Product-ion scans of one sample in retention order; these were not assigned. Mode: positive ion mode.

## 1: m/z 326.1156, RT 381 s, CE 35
127.041=7
128.095=7
163.938=7
223.997=6
254.070=12
259.262=14
260.046=10
268.298=31
269.213=72
270.198=27
272.092=32
282.117=32
290.088=100
308.112=11

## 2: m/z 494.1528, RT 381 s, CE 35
152.108=100
313.722=9
331.077=3
331.735=9
475.745=8

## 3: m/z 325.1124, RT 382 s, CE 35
127.139=7
145.052=9
162.995=14
216.858=3
223.215=3
247.094=4
253.014=9
258.787=14
268.165=17
269.248=6
271.005=27
288.715=100
307.016=9

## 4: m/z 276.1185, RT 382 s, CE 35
130.060=32
147.105=100

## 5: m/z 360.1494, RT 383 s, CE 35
127.103=3
145.076=3
163.057=4
180.032=6
198.143=5
258.953=3
276.952=3
288.340=3
289.027=11
307.007=8
324.174=18
324.852=100
342.129=11
342.900=40

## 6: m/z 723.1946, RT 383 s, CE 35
474.702=74
489.392=14
514.403=25
680.985=100

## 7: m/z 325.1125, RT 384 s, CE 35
127.139=10
145.043=12
163.044=19
223.069=4
247.026=4
253.047=7
258.096=3
258.860=14
268.176=23
269.210=11
270.933=34
288.251=22
289.002=100
307.107=8

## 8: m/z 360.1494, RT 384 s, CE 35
127.085=5
145.099=6
163.059=5
180.127=8
198.094=6
259.051=3
276.825=4
288.859=15
306.745=14
324.229=22
324.937=100
341.928=9
342.791=59

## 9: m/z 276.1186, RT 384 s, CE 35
130.115=32
147.141=100
259.133=3

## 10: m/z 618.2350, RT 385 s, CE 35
406.880=100
445.418=50
468.987=33
600.530=100

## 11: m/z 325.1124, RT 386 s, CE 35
127.158=10
144.969=13
163.012=21
247.124=4
253.167=9
258.758=15
268.165=29
269.215=10
271.048=29
288.101=13
288.916=100
307.027=8

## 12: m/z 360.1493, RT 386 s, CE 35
127.137=3
145.014=4
163.039=6
180.065=7
198.022=7
258.930=4
289.107=10
306.895=10
324.011=14
324.870=100
342.205=15
342.859=51

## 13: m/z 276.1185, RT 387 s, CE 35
130.094=34
147.043=100

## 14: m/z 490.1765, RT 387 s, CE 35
148.137=100
310.155=5
324.672=3
327.249=4
327.905=4

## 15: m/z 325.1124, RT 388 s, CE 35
127.109=10
145.124=15
162.995=23
217.032=4
247.012=5
253.022=12
258.292=7
259.015=13
268.217=25
269.214=17
270.994=31
288.355=38
289.008=100
307.100=9

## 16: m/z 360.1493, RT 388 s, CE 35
127.116=5
145.180=3
163.049=7
180.110=7
198.112=6
258.886=5
276.776=5
288.292=3
289.024=18
306.842=14
324.211=27
324.899=100
342.007=11
342.830=60

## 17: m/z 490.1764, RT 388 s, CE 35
148.138=100
310.129=4

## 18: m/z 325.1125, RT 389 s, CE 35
127.168=11
145.004=13
163.041=20
217.044=3
247.141=6
252.943=10
258.782=17
268.201=42
269.202=18
270.984=32
287.340=4
288.305=17
288.909=100
306.946=9

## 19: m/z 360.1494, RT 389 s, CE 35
127.128=5
144.977=3
162.998=5
180.073=6
198.084=5
259.033=2
276.811=4
288.935=12
306.930=9
324.784=100
341.697=3
342.735=58

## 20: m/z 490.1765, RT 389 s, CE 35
148.107=100
309.747=8
324.804=4

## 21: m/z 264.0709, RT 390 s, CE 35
200.224=3
228.042=22
246.065=100

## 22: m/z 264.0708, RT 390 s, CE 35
200.161=3
228.079=22
246.027=100

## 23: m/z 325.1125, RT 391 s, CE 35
127.105=5
145.115=6
163.039=9
212.135=4
253.129=3
258.243=4
259.004=5
268.145=100
269.179=50
271.087=12
282.171=3
288.219=11
288.892=36
306.968=5

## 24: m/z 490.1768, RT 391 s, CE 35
148.155=100
309.815=6
324.948=2
327.748=5

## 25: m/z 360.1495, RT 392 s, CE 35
144.977=3
163.041=5
180.115=6
198.181=4
258.977=3
288.954=16
306.824=11
324.099=10
324.917=100
342.354=24
343.015=36

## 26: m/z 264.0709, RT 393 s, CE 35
200.159=6
228.013=20
246.005=100

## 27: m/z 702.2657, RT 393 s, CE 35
309.034=28
450.321=52
490.220=63
570.016=35
674.269=100

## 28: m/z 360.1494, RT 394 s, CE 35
127.095=4
145.101=3
162.896=5
180.032=6
198.137=5
258.832=3
276.727=5
288.778=15
307.060=7
324.161=8
324.844=100
342.345=16
342.992=34

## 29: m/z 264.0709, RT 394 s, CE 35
200.047=4
228.040=21
246.047=100

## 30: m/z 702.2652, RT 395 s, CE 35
489.091=16
522.032=66
539.931=100
553.365=53
685.061=81

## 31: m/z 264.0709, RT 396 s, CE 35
200.094=4
228.099=23
246.015=100

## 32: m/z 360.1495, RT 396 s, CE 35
144.903=2
163.010=5
180.116=9
198.120=6
258.981=4
288.858=17
306.318=4
306.964=7
324.249=21
324.902=100
342.728=52

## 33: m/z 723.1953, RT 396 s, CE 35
343.208=55
396.920=45
572.651=45
591.045=31
615.568=71
646.435=15
658.544=64
662.773=78
669.389=25
704.269=100
707.023=34

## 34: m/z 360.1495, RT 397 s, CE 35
127.086=4
144.952=4
163.119=4
180.143=8
198.154=7
288.155=2
289.043=13
306.317=3
306.967=6
324.091=13
324.789=100
341.935=7
342.785=52

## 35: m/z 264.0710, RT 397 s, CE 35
200.164=3
228.045=21
245.161=5
246.035=100

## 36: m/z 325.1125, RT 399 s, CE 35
212.227=3
268.152=100
269.125=33
271.056=3
282.101=2
289.006=8
307.037=3

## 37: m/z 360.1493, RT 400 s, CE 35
127.104=4
145.039=5
163.039=6
180.149=13
189.175=2
198.014=10
258.976=3
276.797=5
288.811=14
306.859=8
324.202=28
324.992=100
342.280=20
342.918=49

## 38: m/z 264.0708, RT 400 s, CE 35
198.190=2
200.067=7
218.173=2
228.021=28
246.011=100

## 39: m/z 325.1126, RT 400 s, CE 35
147.116=5
163.080=3
212.085=3
268.232=100
269.222=32
270.955=5
282.088=4
288.817=15
306.909=6

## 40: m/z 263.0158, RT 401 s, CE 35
134.166=12
148.175=5
185.157=8
199.093=4
203.186=8
217.093=5
227.067=23
228.100=12
245.051=100
246.054=2

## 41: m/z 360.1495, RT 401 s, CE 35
145.025=4
162.975=7
180.052=8
198.041=8
258.867=3
289.091=8
306.758=8
323.370=2
324.245=13
324.881=100
341.005=3
342.067=12
342.774=46

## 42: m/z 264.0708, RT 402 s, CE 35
198.176=2
200.064=8
216.032=2
218.165=4
227.184=2
228.097=32
246.110=100

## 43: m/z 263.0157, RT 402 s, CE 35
148.128=6
185.121=8
199.175=4
202.994=7
217.200=8
227.001=24
228.132=15
245.091=100
246.101=4

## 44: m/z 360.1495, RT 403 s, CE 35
145.055=4
162.853=7
180.208=7
198.111=7
258.893=3
276.755=6
288.981=15
306.809=9
324.271=21
324.916=100
342.133=13
342.870=52

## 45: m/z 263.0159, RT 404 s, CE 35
134.150=6
147.108=5
148.081=7
185.229=13
203.093=7
217.157=13
227.070=26
228.065=14
245.095=100
246.211=4

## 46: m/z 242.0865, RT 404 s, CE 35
138.090=3
152.176=21
180.126=41
189.089=8
198.140=100
206.907=7
224.085=63
224.900=19

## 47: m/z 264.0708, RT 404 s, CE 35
174.226=2
198.144=6
200.124=12
203.106=2
210.079=3
215.995=5
218.083=14
219.977=2
228.179=34
229.184=3
246.031=100

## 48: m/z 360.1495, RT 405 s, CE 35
127.126=5
145.012=3
162.979=8
180.051=7
198.070=6
258.928=4
288.878=11
306.923=9
324.054=14
324.827=100
342.232=20
342.937=48

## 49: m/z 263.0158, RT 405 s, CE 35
134.029=9
147.150=15
148.144=2
185.032=8
187.036=4
199.180=3
203.081=6
209.167=5
217.131=12
227.124=13
228.230=9
245.043=100
246.193=5
247.176=2

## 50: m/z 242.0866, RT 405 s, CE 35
138.124=2
152.132=20
156.170=17
180.099=39
189.023=5
198.100=100
206.964=5
224.060=46
225.003=12

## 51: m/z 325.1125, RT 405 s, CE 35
147.187=4
212.202=3
268.190=100
269.272=31
271.078=4
279.040=2
281.978=3
288.761=13
306.956=9

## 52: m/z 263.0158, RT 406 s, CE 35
84.088=4
129.151=5
134.109=11
147.194=26
148.127=6
185.069=5
199.197=6
203.126=8
209.166=5
217.149=16
227.084=29
228.157=17
245.061=100
246.032=5

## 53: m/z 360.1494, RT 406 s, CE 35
119.117=3
127.034=4
136.012=11
145.013=4
163.098=3
180.106=6
189.120=2
198.010=15
288.879=12
306.696=9
324.802=100
342.368=31
343.099=21

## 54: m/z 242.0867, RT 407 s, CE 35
138.153=2
156.092=19
180.187=45
189.031=4
198.118=100
206.887=8
224.095=69
224.925=20

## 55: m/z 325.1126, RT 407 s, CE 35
163.001=3
212.191=3
268.157=100
269.260=34
271.054=3
279.032=2
288.920=13
306.930=8

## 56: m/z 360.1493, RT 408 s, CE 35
119.029=10
127.128=5
135.987=26
145.117=4
180.170=7
198.122=11
227.177=3
258.898=3
288.992=8
306.843=5
324.151=9
324.869=100
342.146=21
342.979=32

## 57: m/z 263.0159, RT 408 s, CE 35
129.058=6
130.167=15
134.164=9
147.166=13
148.140=11
185.105=12
199.164=5
200.178=3
202.925=11
210.184=3
217.217=35
227.169=43
228.128=15
244.970=100

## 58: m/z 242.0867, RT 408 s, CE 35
110.108=22
152.185=20
156.197=20
180.046=47
189.009=12
198.176=100
206.229=3
207.031=7
224.075=91
224.993=29

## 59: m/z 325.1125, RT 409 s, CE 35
212.166=4
268.208=100
269.194=29
281.952=3
288.976=5
307.080=5

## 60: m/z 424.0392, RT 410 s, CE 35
186.963=18
195.230=21
221.205=31
235.234=51
268.159=23
272.256=16
278.060=49
295.100=51
308.166=100
340.132=19
343.698=22
356.152=48
406.023=39
407.236=89

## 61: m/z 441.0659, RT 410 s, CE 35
253.096=5
260.966=2
298.143=4
312.210=100
316.665=2
320.138=9
331.980=3
333.030=7
337.254=6
340.171=3
343.950=47
395.345=7
423.130=38
423.798=90

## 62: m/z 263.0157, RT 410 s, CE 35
133.163=3
134.090=6
147.066=9
148.124=8
151.030=3
172.019=2
183.105=3
185.153=4
199.024=8
217.098=27
226.937=20
228.029=19
245.054=100
245.889=2

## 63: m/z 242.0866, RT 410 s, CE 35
138.135=3
152.178=21
156.168=15
180.113=38
188.962=11
198.086=89
206.758=10
224.083=100
225.007=36

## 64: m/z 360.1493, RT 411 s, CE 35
119.049=33
136.168=64
163.032=6
189.203=11
198.159=13
226.136=10
227.055=15
244.263=6
246.259=6
288.876=14
306.981=6
324.911=100
342.318=35
343.098=22

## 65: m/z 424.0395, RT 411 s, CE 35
181.927=18
296.213=38
311.219=11
344.039=100
359.814=14
380.163=7
406.406=5
407.018=7

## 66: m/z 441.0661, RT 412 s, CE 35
287.965=16
343.827=14
351.196=36
363.357=45
404.957=32
422.209=9
423.031=59
423.688=100

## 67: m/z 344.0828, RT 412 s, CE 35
118.054=29
132.122=8
182.018=100
311.076=16
326.012=3

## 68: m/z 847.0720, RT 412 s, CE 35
446.119=97
483.957=82
484.572=46
486.861=62
543.413=100
545.439=68
561.454=74
648.184=65
685.303=33
716.601=99
729.801=36
775.444=55
802.141=99
816.894=79

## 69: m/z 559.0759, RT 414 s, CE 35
246.222=19
314.175=12
329.223=18
332.354=52
343.960=17
374.316=38
423.736=29
456.137=57
462.952=100
478.754=37
540.403=17
541.397=25

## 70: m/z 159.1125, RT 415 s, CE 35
115.153=2
117.144=6
127.154=8
141.053=100

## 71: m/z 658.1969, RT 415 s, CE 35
398.160=63
414.118=64
416.143=37
482.695=69
496.206=47
541.125=60
639.981=100

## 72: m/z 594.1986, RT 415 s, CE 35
172.092=13
251.053=6
265.335=30
335.353=16
338.223=31
360.237=14
381.141=100
382.171=43
395.435=47
459.775=55
514.221=15
533.983=28
546.066=6
575.211=10

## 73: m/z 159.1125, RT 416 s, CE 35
97.108=3
127.157=10
131.035=5
141.036=100
142.131=14

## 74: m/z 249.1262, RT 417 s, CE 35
98.882=5
114.974=47
132.094=20
135.077=3
161.846=3
173.134=100
175.127=17
231.090=38
232.045=18

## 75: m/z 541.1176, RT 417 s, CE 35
182.034=3
287.077=4
310.045=3
339.277=34
341.148=13
343.963=100
361.136=4
365.382=9
379.164=7
423.686=17
448.181=16
460.437=47
461.221=17
523.037=7

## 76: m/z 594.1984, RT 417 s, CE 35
253.217=7
331.048=8
331.969=10
333.907=18
346.815=9
349.393=15
352.401=13
381.345=100
382.320=27
384.043=13
401.933=10
476.997=7
562.259=10
575.656=8

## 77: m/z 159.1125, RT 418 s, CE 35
97.136=3
103.067=3
116.152=2
127.049=5
131.047=7
141.094=100

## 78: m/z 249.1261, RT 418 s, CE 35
118.128=100
173.049=6

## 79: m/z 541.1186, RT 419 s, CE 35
243.067=6
312.345=5
325.701=19
336.306=10
339.217=24
343.309=12
343.949=100
361.129=11
364.852=24
378.907=22
406.479=6
412.119=20
510.227=51
531.634=11

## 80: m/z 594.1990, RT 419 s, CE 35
333.063=9
346.842=36
349.264=20
351.927=22
381.280=100
382.128=40
396.168=21
411.068=11
413.685=15
448.366=14
477.179=17
546.869=13
561.406=29
575.367=11

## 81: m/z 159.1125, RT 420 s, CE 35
103.118=4
127.105=6
131.088=7
138.131=2
141.080=100
142.166=13

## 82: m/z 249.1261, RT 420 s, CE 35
115.000=3
118.132=100
173.089=12

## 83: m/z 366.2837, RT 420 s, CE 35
173.140=8
179.055=3
203.210=8
203.966=11
227.137=3
229.061=3
237.126=11
249.101=100
291.205=4
302.353=6
306.026=3
336.248=4
343.288=4
349.283=5

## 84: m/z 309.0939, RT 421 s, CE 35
144.021=4
145.141=4
162.085=26
163.118=25
179.089=92
180.069=100
233.099=8
234.145=26
246.074=3
273.065=4
281.054=2
291.124=9
292.120=3

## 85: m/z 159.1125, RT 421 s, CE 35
72.078=3
77.000=3
99.131=2
113.140=6
114.138=4
115.132=4
127.123=4
131.163=7
141.088=100
142.158=11

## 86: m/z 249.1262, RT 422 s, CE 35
101.141=6
115.040=36
173.008=100
175.004=7
193.082=2
230.964=16
232.077=2

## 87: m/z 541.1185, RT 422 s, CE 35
210.120=5
339.111=3
343.883=68
347.179=8
360.793=17
365.379=4
379.134=5
406.865=2
411.753=7
459.936=12
460.783=100
468.146=5
495.334=9
523.272=23

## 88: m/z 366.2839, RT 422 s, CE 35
172.980=4
179.101=5
203.088=3
204.198=11
219.106=5
220.149=4
237.253=23
247.812=2
249.156=100
291.269=9
302.157=3
306.193=3
322.080=10

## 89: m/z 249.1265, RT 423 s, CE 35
118.139=100
173.004=28
231.122=4

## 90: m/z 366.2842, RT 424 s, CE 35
220.061=5
236.988=12
249.048=100
276.327=5
277.221=2
291.005=3
301.998=7
305.176=2
306.071=5
320.184=4
321.934=5
348.146=4
349.227=4
357.727=4

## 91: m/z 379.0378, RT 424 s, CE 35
309.903=30
310.956=100

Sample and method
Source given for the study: Brassica oleracea var. capitata
Instrument: LTQ-FT (Thermo Fisher Scientific)
This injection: cultivar: Kanroku; tissue: leaf; organism: Brassica oleracea var. capitata
Title: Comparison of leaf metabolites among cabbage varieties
